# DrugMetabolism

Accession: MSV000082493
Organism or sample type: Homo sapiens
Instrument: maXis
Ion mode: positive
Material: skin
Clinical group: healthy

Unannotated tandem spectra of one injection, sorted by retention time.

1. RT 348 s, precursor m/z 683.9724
89.0537 20
117.0860 19
133.0813 45
157.1001 12
166.0873 20
177.1098 35
188.1019 22
199.1240 12
215.1428 12
389.2538 11
653.4421 15
675.4651 18
675.9568 16
683.9741 100

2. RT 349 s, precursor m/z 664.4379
89.0528 2
133.0817 2
144.0723 1
166.0862 1
175.1331 1
177.1077 2
188.1014 1
221.1360 1
653.4465 2
653.9482 1
654.4483 1
661.9584 9
662.4551 9
664.4363 100

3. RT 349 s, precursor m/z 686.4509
81.0252 3
115.0711 4
117.0875 4
133.0836 3
166.0885 3
175.1297 4
177.1102 3
185.1144 2
186.1220 5
215.1430 4
273.1855 3
683.9728 10
684.4698 6
686.4503 100

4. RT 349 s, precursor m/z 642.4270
85.0957 1
89.0539 3
101.0541 4
117.0854 2
133.0813 3
175.1295 1
177.1110 3
221.1355 2
233.1720 1
631.4310 1
631.9409 1
639.9461 4
640.4515 4
642.4241 100

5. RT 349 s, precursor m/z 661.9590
89.0551 21
117.0870 33
133.0834 37
144.0757 15
177.1109 32
188.1011 22
221.1359 15
265.1690 17
631.4333 14
653.4460 31
653.9471 33
654.4407 18
659.4800 16
661.9572 100

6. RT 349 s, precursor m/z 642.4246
89.0537 1
101.0539 3
117.0871 2
133.0822 2
166.0868 1
175.1294 1
177.1104 1
199.1209 1
221.1363 1
233.1733 1
631.4360 2
639.9467 8
640.4482 6
642.4241 100

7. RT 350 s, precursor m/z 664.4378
87.0383 2
89.0542 1
117.0870 2
133.0814 3
166.0877 2
177.1111 3
188.0989 2
210.1129 2
221.1352 2
653.4475 2
661.4342 1
661.9573 7
662.4468 14
664.4366 100

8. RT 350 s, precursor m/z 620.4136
89.0531 3
133.0810 3
177.1091 3
221.1348 1
331.9506 1
393.9687 2
413.9702 1
477.9911 3
540.0059 5
558.0146 3
609.4143 2
617.9320 4
618.4340 3
620.4108 100

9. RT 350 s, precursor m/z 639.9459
89.0528 69
101.0542 75
133.0823 44
144.0733 24
166.0859 34
177.1103 57
188.0991 32
221.1376 24
609.4167 36
609.9172 25
631.4407 25
631.9360 34
637.4445 28
639.9445 100

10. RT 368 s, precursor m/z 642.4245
89.0519 8
99.0745 23
117.0854 41
157.1206 35
175.1310 35
195.1428 12
233.1655 8
325.1940 26
337.1039 45
338.1056 10
349.2589 8
559.4187 100
560.4232 54
640.4846 14

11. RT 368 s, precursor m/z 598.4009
197.0108 11
241.2161 9
310.3259 9
312.3238 9
356.3304 11
373.1927 11
515.3943 100
516.3885 14
560.5049 16
561.5056 18
595.4139 12
595.4622 20
596.4009 9
596.4940 10

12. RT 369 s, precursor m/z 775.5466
99.0744 31
101.0911 29
115.0726 28
117.0860 78
157.0996 39
175.1307 30
186.1201 100
215.1457 71
244.1661 76
273.1854 64
302.2062 35
447.2952 36
505.3385 65
621.4146 34
